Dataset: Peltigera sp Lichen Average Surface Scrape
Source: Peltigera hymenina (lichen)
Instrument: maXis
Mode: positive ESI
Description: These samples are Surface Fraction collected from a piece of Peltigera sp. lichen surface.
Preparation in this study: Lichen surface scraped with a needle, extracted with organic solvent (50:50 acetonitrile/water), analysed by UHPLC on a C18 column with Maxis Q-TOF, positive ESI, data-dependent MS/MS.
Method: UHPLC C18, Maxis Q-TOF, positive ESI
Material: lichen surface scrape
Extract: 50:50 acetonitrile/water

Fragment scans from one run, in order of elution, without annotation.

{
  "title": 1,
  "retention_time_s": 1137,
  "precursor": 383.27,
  "mz_array": [58.21,109.33,176.94,189.09,217.09,246.50,259.16,313.20,315.17,343.13,351.23,357.44,381.27,383.28],
  "intensity_array": [5.6,7.0,5.2,6.3,6.9,7.7,6.3,6.3,6.1,6.5,8.5,6.3,5.8,100.0]
}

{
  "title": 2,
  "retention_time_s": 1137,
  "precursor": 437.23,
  "mz_array": [109.59,166.69,240.01,299.29,303.47,357.35,358.36,371.17,382.06,389.18,434.35,435.27,435.39,437.23],
  "intensity_array": [8.8,9.5,9.0,9.3,8.6,16.7,8.6,25.8,9.0,9.9,10.6,9.3,9.2,100.0]
}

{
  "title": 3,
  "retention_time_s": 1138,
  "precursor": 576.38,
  "mz_array": [159.97,173.08,226.95,234.19,269.08,371.16,373.21,379.26,551.02,573.32,576.32,576.38,576.51,576.71],
  "intensity_array": [11.1,15.4,12.4,8.7,7.7,9.3,7.9,9.3,9.0,9.5,8.3,100.0,8.2,8.2]
}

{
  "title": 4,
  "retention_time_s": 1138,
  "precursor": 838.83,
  "mz_array": [75.64,97.78,158.96,221.18,226.95,228.96,362.93,409.31,430.92,455.28,498.90,571.41,634.87,838.56],
  "intensity_array": [19.0,17.5,27.9,21.5,69.6,19.0,24.5,20.9,23.3,33.7,19.6,17.5,22.7,100.0]
}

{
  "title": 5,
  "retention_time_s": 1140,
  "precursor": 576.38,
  "mz_array": [158.96,173.08,208.17,218.10,226.95,301.21,371.16,389.27,513.32,537.00,554.96,573.39,573.46,576.38],
  "intensity_array": [6.6,6.8,5.0,5.0,6.1,6.5,8.2,5.2,5.1,5.8,5.1,9.9,10.6,100.0]
}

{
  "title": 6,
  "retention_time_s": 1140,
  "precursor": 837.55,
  "mz_array": [173.07,226.95,250.18,362.30,402.28,408.27,408.31,430.91,455.29,566.89,620.90,777.70,834.77,837.56],
  "intensity_array": [32.4,27.0,16.7,13.8,11.5,12.4,24.7,12.2,20.2,13.8,11.8,17.9,17.3,100.0]
}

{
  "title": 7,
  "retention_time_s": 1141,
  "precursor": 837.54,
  "mz_array": [152.07,174.09,221.18,226.94,250.18,266.18,301.20,363.29,408.31,455.31,456.32,457.28,834.76,837.56],
  "intensity_array": [9.6,13.4,17.7,26.3,14.1,9.6,18.8,10.3,22.9,17.2,10.0,9.8,13.4,100.0]
}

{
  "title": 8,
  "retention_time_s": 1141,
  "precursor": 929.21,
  "mz_array": [193.44,217.11,218.11,219.39,256.09,301.21,477.34,515.48,547.48,736.85,775.44,892.57,927.67,929.23],
  "intensity_array": [12.2,11.8,10.8,12.9,11.4,16.2,10.6,11.6,10.6,11.2,10.8,10.4,12.2,100.0]
}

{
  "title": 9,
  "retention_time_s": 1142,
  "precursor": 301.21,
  "mz_array": [71.89,149.30,167.33,176.05,198.59,199.57,241.34,250.40,263.86,284.22,285.18,296.47,301.14,301.21],
  "intensity_array": [2.9,3.3,2.8,3.0,3.0,3.2,3.0,3.0,3.0,2.6,2.9,3.1,16.7,100.0]
}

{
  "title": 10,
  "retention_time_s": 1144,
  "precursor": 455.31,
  "mz_array": [45.73,61.15,301.21,315.38,355.25,365.34,396.36,407.88,433.15,444.39,452.44,453.26,455.17,455.31],
  "intensity_array": [7.5,7.8,9.9,9.0,7.9,7.9,8.5,7.6,9.6,7.8,9.3,9.1,10.0,100.0]
}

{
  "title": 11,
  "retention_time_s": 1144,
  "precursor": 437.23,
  "mz_array": [113.08,173.01,217.11,225.11,231.81,301.21,339.34,369.19,371.21,372.15,399.31,435.37,437.23,437.39],
  "intensity_array": [12.1,9.7,20.7,10.4,11.2,13.8,14.5,15.6,9.9,9.7,9.7,11.7,100.0,25.9]
}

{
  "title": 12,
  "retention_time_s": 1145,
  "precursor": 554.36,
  "mz_array": [113.54,139.11,173.08,216.92,217.10,270.28,307.27,319.15,465.31,485.30,504.39,552.45,552.85,554.37],
  "intensity_array": [10.2,9.4,9.0,9.6,9.6,10.2,9.0,11.5,8.8,9.4,10.0,10.4,9.0,100.0]
}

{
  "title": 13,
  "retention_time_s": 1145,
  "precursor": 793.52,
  "mz_array": [88.27,95.03,124.04,136.11,217.10,224.93,226.95,301.20,352.90,469.92,498.29,602.15,793.52,793.70],
  "intensity_array": [10.8,10.2,11.0,10.0,11.0,9.8,16.3,12.8,9.8,9.6,9.8,9.8,100.0,11.0]
}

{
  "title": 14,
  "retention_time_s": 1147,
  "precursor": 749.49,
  "mz_array": [150.13,174.94,192.13,216.92,226.94,243.95,250.18,369.35,439.14,481.89,564.90,709.39,746.51,749.50],
  "intensity_array": [8.2,6.5,6.5,6.8,12.2,6.6,6.4,6.4,7.2,7.5,6.8,6.4,6.9,100.0]
}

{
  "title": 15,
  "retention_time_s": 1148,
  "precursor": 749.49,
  "mz_array": [61.04,146.11,206.09,226.94,257.97,315.20,336.93,473.68,488.86,543.39,566.28,668.69,746.62,749.50],
  "intensity_array": [7.5,8.0,8.0,14.8,7.4,8.0,8.7,8.3,8.3,8.3,9.5,7.7,9.6,100.0]
}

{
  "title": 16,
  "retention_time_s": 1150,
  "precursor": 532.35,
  "mz_array": [85.48,108.50,158.97,252.14,261.14,328.17,431.27,487.34,491.36,529.37,530.45,532.01,532.36,532.59],
  "intensity_array": [11.5,13.6,19.5,12.7,12.9,12.9,12.0,17.2,11.5,16.5,14.5,13.1,100.0,11.5]
}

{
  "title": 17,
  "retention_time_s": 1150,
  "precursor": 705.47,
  "mz_array": [101.71,158.96,226.95,301.20,430.92,431.91,498.91,566.88,635.47,701.53,702.59,703.48,705.11,705.47],
  "intensity_array": [7.3,15.2,37.6,7.6,14.9,8.1,7.2,9.5,8.0,7.7,9.3,8.1,9.7,100.0]
}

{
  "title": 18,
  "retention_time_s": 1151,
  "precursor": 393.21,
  "mz_array": [80.20,89.94,94.31,136.09,158.97,227.14,249.81,261.30,328.21,346.79,354.96,367.24,391.18,393.21],
  "intensity_array": [4.2,4.4,3.8,4.3,4.9,4.2,3.7,3.9,3.8,3.6,3.6,4.8,3.6,100.0]
}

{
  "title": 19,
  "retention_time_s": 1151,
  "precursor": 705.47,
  "mz_array": [158.96,226.95,236.15,301.21,430.91,451.37,520.20,593.56,635.47,642.26,703.68,705.47,705.58,705.65],
  "intensity_array": [11.4,22.4,8.2,10.3,35.0,7.0,6.8,7.0,9.3,7.0,10.0,100.0,8.0,11.3]
}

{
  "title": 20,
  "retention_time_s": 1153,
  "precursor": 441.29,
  "mz_array": [51.59,152.77,186.23,215.20,243.87,276.46,371.16,438.25,438.28,438.40,439.06,439.24,439.28,441.30],
  "intensity_array": [8.5,9.0,9.0,8.6,7.9,7.7,13.9,33.6,10.0,8.1,8.6,12.9,8.1,100.0]
}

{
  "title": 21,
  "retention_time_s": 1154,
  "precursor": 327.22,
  "mz_array": [170.15,191.02,192.48,227.13,246.28,261.13,262.14,300.35,310.22,316.71,325.28,327.18,327.23,327.39],
  "intensity_array": [5.0,5.3,5.1,6.7,5.5,10.2,5.0,5.5,6.3,5.8,10.4,6.0,100.0,5.5]
}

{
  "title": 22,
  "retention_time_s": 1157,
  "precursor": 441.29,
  "mz_array": [149.30,187.02,217.20,316.16,331.19,337.13,371.17,381.00,411.80,421.36,422.36,438.24,439.35,441.30],
  "intensity_array": [8.8,8.3,7.9,7.9,8.5,7.7,14.9,9.4,8.1,8.3,9.4,20.3,13.9,100.0]
}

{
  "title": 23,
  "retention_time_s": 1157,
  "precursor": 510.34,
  "mz_array": [188.11,205.02,217.11,255.08,329.23,371.17,411.29,440.16,441.30,443.33,462.05,507.94,508.54,510.34],
  "intensity_array": [12.7,14.5,10.6,10.4,10.6,19.4,10.1,14.1,17.7,11.5,10.4,15.7,11.3,100.0]
}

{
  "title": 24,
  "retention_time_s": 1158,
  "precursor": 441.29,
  "mz_array": [82.47,123.15,168.70,173.08,173.10,362.53,371.16,372.18,388.73,402.30,438.23,438.42,439.37,441.30],
  "intensity_array": [9.6,9.6,9.3,9.6,11.3,9.6,19.2,10.2,9.4,9.1,11.3,15.2,12.3,100.0]
}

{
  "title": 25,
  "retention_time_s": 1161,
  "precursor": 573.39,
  "mz_array": [158.96,184.89,298.99,421.20,427.24,437.18,439.15,507.14,509.15,528.00,569.86,570.39,571.34,573.39],
  "intensity_array": [12.6,7.3,6.7,6.7,8.3,8.0,10.2,8.9,8.3,7.3,7.7,7.9,8.6,100.0]
}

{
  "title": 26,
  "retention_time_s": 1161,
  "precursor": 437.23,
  "mz_array": [45.61,120.08,129.61,195.17,255.05,255.93,265.95,283.27,321.79,358.36,371.16,399.19,423.32,437.23],
  "intensity_array": [7.0,6.6,7.0,6.6,6.4,6.6,7.1,6.8,6.6,6.7,19.6,7.1,8.7,100.0]
}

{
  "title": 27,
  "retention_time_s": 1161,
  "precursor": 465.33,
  "mz_array": [137.13,139.91,156.66,193.00,239.08,251.08,351.20,352.21,363.20,407.94,430.29,462.32,463.33,465.33],
  "intensity_array": [7.7,7.7,7.3,7.7,7.4,25.9,15.8,14.5,9.6,7.7,8.6,7.7,40.1,100.0]
}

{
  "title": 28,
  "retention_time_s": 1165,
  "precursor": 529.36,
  "mz_array": [48.71,158.96,217.10,275.19,393.23,422.77,427.28,463.20,471.28,472.37,526.38,527.33,527.39,529.37],
  "intensity_array": [6.7,9.1,7.3,6.6,6.6,8.5,7.0,10.0,7.2,7.5,23.1,7.8,10.8,100.0]
}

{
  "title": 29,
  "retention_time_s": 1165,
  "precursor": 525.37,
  "mz_array": [184.88,321.86,455.27,456.30,484.95,488.31,488.82,488.84,489.33,521.98,522.31,523.60,525.28,525.38],
  "intensity_array": [8.6,8.9,15.7,8.9,9.6,8.8,8.3,10.1,8.8,8.1,8.9,15.0,16.9,100.0]
}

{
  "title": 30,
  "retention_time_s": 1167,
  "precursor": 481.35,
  "mz_array": [125.11,225.13,321.33,385.23,421.36,441.30,442.29,443.31,461.43,462.44,479.44,481.26,481.35,481.44],
  "intensity_array": [11.2,12.8,23.2,10.5,27.2,49.8,22.4,12.0,46.7,16.0,100.0,20.7,72.3,14.1]
}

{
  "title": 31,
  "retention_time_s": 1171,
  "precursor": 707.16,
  "mz_array": [130.84,226.95,301.21,371.17,411.13,427.11,430.91,639.50,672.42,704.45,704.52,705.49,707.17,707.37],
  "intensity_array": [4.7,7.3,5.2,4.7,5.0,4.6,5.2,4.2,6.1,5.0,4.5,5.9,100.0,6.0]
}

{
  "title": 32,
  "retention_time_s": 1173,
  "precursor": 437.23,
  "mz_array": [97.05,195.12,280.19,282.91,302.20,332.51,350.19,357.14,357.35,367.19,371.16,395.40,421.35,437.23],
  "intensity_array": [10.8,9.5,7.3,8.2,9.1,8.3,7.3,9.0,10.5,7.7,20.0,8.2,9.3,100.0]
}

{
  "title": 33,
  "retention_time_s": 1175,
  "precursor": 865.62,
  "mz_array": [108.05,158.96,226.95,327.03,421.91,430.93,441.29,451.20,471.94,534.37,796.99,863.75,865.62,865.74],
  "intensity_array": [11.4,18.2,14.9,12.5,11.2,12.7,14.3,11.9,12.3,11.2,11.2,11.2,100.0,30.5]
}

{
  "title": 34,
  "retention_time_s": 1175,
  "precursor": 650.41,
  "mz_array": [125.05,158.96,189.05,217.10,223.17,227.96,362.93,379.91,430.92,539.49,647.44,648.50,650.43,650.59],
  "intensity_array": [8.7,14.8,8.5,11.0,8.3,9.3,13.3,15.0,25.8,9.7,30.4,8.5,100.0,8.9]
}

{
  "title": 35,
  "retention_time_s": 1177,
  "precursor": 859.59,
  "mz_array": [201.77,226.96,242.92,280.80,357.14,362.92,430.91,431.96,441.30,442.30,583.24,596.43,825.55,859.59],
  "intensity_array": [10.1,25.1,10.5,8.7,11.9,12.9,11.8,10.2,100.0,23.2,11.5,7.6,7.7,10.4]
}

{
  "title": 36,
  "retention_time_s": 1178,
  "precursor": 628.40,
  "mz_array": [103.36,113.68,157.88,174.44,186.12,188.61,227.70,228.95,291.09,345.68,359.16,499.93,628.29,628.41],
  "intensity_array": [14.8,13.0,13.8,13.0,12.0,13.8,13.3,15.6,13.5,12.5,13.3,14.1,12.3,100.0]
}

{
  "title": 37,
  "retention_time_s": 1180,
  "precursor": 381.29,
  "mz_array": [142.24,142.94,174.87,186.09,218.84,240.29,274.24,315.01,315.09,321.78,344.14,361.31,381.18,381.30],
  "intensity_array": [8.0,9.0,12.5,9.8,9.6,9.4,10.2,8.6,7.4,9.0,8.8,9.4,8.6,100.0]
}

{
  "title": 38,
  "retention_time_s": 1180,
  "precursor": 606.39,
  "mz_array": [158.96,186.12,200.95,250.38,314.04,381.31,472.91,585.61,603.42,604.23,604.34,604.43,606.40,606.68],
  "intensity_array": [17.8,8.4,14.6,9.6,9.8,8.4,13.3,8.4,16.0,9.3,13.6,9.9,100.0,10.9]
}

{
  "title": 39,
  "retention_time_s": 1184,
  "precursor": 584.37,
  "mz_array": [90.98,144.08,158.97,173.08,193.09,226.95,243.95,379.92,385.18,535.35,548.34,568.86,582.87,584.38],
  "intensity_array": [13.4,12.4,30.3,12.4,11.9,31.5,22.3,17.2,13.6,13.8,14.3,12.1,11.4,100.0]
}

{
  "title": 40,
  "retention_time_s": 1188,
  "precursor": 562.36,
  "mz_array": [158.97,177.12,184.17,194.11,226.95,362.93,391.94,430.92,554.22,559.45,559.52,560.39,560.53,562.37],
  "intensity_array": [17.4,11.0,11.7,20.1,47.7,20.1,11.4,28.0,11.0,14.2,56.1,15.1,11.9,100.0]
}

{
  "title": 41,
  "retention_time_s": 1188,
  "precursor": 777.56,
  "mz_array": [158.96,226.95,242.93,301.21,371.16,437.19,498.92,535.34,610.09,638.55,641.20,642.14,730.19,777.57],
  "intensity_array": [27.0,41.0,14.4,14.6,12.4,11.0,21.1,12.4,11.4,11.2,13.5,11.4,11.7,100.0]
}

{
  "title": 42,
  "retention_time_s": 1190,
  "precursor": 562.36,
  "mz_array": [51.30,158.97,216.46,226.95,287.16,362.93,430.92,529.82,532.37,559.38,559.51,560.51,562.37,562.66],
  "intensity_array": [11.9,27.2,13.2,82.5,11.2,32.0,53.1,10.6,11.2,23.8,21.2,16.6,100.0,10.4]
}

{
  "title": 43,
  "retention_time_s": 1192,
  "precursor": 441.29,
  "mz_array": [147.12,212.65,217.38,266.96,306.91,325.28,371.16,372.16,438.39,439.16,439.27,439.31,439.36,441.30],
  "intensity_array": [3.3,3.5,3.3,3.3,3.6,3.5,10.9,3.6,3.7,3.5,3.7,3.3,4.5,100.0]
}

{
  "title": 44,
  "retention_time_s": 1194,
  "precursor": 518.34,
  "mz_array": [197.97,210.62,226.95,270.97,362.93,385.15,401.94,432.28,498.89,515.34,515.40,516.35,517.99,518.34],
  "intensity_array": [12.1,11.0,13.1,11.8,13.7,9.8,9.8,10.2,9.8,13.7,13.9,21.2,10.4,100.0]
}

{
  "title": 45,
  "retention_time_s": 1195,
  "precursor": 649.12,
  "mz_array": [158.97,174.93,226.95,242.92,304.13,362.92,430.91,444.86,446.88,515.70,646.50,647.44,649.12,649.46],
  "intensity_array": [23.7,8.1,19.9,10.5,7.4,14.1,8.8,7.8,10.7,7.5,9.4,12.1,100.0,12.2]
}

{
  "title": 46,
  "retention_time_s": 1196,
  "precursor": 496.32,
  "mz_array": [117.37,158.96,173.66,189.09,226.95,227.96,263.99,294.93,362.92,425.15,430.92,438.19,493.41,496.32],
  "intensity_array": [11.4,36.5,8.6,9.0,100.0,9.8,9.0,18.1,45.6,9.2,18.0,8.6,9.5,44.4]
}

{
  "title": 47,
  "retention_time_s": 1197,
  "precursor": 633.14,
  "mz_array": [90.98,97.45,158.96,226.95,294.93,362.93,430.91,498.90,630.50,631.44,631.49,633.15,633.42,633.50],
  "intensity_array": [1.3,1.3,4.8,14.1,3.0,18.4,11.1,3.5,1.5,6.0,4.8,100.0,1.6,1.6]
}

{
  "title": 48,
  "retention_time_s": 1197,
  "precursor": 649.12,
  "mz_array": [150.13,174.94,184.89,218.11,226.95,242.92,329.24,379.91,413.44,414.37,647.43,647.47,649.12,649.21],
  "intensity_array": [5.7,6.8,5.5,6.0,26.5,5.7,5.5,5.7,5.5,5.6,8.2,6.2,100.0,8.1]
}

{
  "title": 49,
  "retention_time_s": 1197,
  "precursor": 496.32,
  "mz_array": [48.46,151.07,158.96,226.95,227.96,294.94,358.31,359.32,362.92,425.38,430.91,458.40,494.56,496.33],
  "intensity_array": [7.9,8.3,31.5,100.0,10.0,13.4,9.5,10.0,24.3,8.9,19.1,11.7,9.9,70.0]
}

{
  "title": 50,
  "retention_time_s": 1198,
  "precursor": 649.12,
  "mz_array": [98.07,107.97,158.97,171.14,226.95,362.92,378.90,379.85,415.23,430.92,435.51,647.44,649.12,649.44],
  "intensity_array": [5.3,6.1,6.0,6.0,7.6,14.1,6.7,5.3,5.7,9.6,5.6,12.4,100.0,8.6]
}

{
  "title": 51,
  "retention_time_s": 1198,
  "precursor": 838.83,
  "mz_array": [158.96,226.95,228.96,266.99,294.93,336.26,362.93,378.91,430.91,498.90,566.89,634.87,702.87,703.85],
  "intensity_array": [28.6,100.0,12.1,8.7,20.3,8.4,26.0,8.5,17.4,11.4,19.0,22.4,24.0,9.3]
}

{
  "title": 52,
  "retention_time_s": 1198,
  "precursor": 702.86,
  "mz_array": [158.96,226.95,227.96,362.92,430.91,431.94,498.90,566.88,634.18,635.13,636.14,655.12,656.14,658.13],
  "intensity_array": [29.9,100.0,15.8,32.8,76.5,18.6,23.7,53.9,15.8,13.0,13.7,22.4,10.9,12.6]
}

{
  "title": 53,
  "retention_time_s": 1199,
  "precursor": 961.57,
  "mz_array": [57.99,217.15,226.95,362.93,446.95,454.85,681.35,683.36,684.37,799.54,803.36,939.64,957.58,961.58],
  "intensity_array": [6.0,6.3,23.8,10.8,7.7,6.3,10.6,15.7,5.9,6.5,6.1,5.9,7.5,100.0]
}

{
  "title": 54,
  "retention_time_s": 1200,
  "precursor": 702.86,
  "mz_array": [158.96,226.95,227.95,294.94,362.92,411.19,430.91,431.91,498.90,500.89,566.89,634.88,656.11,657.11],
  "intensity_array": [28.3,100.0,13.5,14.6,62.1,15.0,75.4,15.7,18.4,11.4,26.9,15.7,17.7,14.3]
}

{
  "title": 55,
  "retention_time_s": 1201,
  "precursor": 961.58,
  "mz_array": [88.54,158.97,362.92,625.23,681.33,682.33,683.36,685.38,799.50,867.90,957.55,958.58,959.98,961.58],
  "intensity_array": [4.2,5.3,6.5,5.3,7.6,6.8,12.1,4.7,5.6,4.2,5.1,5.6,5.8,100.0]
}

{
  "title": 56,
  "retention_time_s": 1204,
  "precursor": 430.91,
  "mz_array": [89.45,113.66,149.03,149.13,158.96,160.77,162.37,205.58,226.95,284.13,362.93,428.29,429.32,431.29],
  "intensity_array": [7.6,5.8,7.2,6.2,19.3,6.8,5.8,7.1,100.0,6.2,10.3,6.9,6.1,7.3]
}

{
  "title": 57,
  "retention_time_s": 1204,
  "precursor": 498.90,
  "mz_array": [47.91,123.59,125.38,158.96,226.95,227.96,257.68,294.93,337.17,362.92,455.33,496.34,497.22,497.37],
  "intensity_array": [5.7,5.6,5.3,14.9,100.0,12.1,5.9,25.2,5.6,24.3,5.8,6.5,7.9,7.9]
}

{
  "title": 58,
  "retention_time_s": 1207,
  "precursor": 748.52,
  "mz_array": [57.87,158.96,197.98,226.95,243.94,265.97,294.94,477.37,650.86,685.43,736.08,745.51,745.59,748.53],
  "intensity_array": [7.2,8.9,5.6,19.2,5.7,6.6,9.6,6.7,6.7,6.0,6.6,7.9,6.6,100.0]
}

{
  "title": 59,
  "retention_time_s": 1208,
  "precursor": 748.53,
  "mz_array": [105.07,207.96,226.95,258.91,299.21,378.90,389.96,430.92,496.32,506.29,541.89,652.97,745.58,748.53],
  "intensity_array": [6.1,5.6,11.0,6.4,5.3,5.7,6.4,6.1,5.5,5.6,5.4,6.1,5.3,100.0]
}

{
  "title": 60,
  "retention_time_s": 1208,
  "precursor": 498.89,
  "mz_array": [120.97,158.96,183.07,187.07,226.95,241.12,294.94,362.92,438.25,442.29,466.81,471.35,496.32,496.83],
  "intensity_array": [7.6,15.3,7.6,8.1,100.0,7.6,9.0,33.8,7.7,8.5,8.1,7.6,15.8,7.7]
}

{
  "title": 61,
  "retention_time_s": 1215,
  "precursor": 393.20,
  "mz_array": [149.02,211.02,214.91,224.21,232.89,249.63,250.90,299.08,331.76,345.81,370.24,375.74,391.23,393.21],
  "intensity_array": [7.5,7.9,9.4,7.2,8.2,7.5,7.6,9.4,10.1,8.3,7.5,8.2,7.7,100.0]
}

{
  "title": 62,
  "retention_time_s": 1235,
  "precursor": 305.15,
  "mz_array": [76.44,168.43,190.87,226.89,240.87,245.90,262.86,263.90,280.86,281.91,283.38,283.87,286.92,305.15],
  "intensity_array": [7.9,8.0,8.7,9.9,8.3,13.5,11.9,11.4,30.9,11.2,8.9,8.2,16.6,100.0]
}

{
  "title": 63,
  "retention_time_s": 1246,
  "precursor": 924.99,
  "mz_array": [119.31,160.53,369.92,380.96,453.95,495.72,677.98,723.82,750.33,790.00,917.81,922.01,923.01,924.77],
  "intensity_array": [2.3,2.5,2.7,2.3,2.4,3.0,4.1,2.4,2.6,8.2,2.5,100.0,28.1,2.3]
}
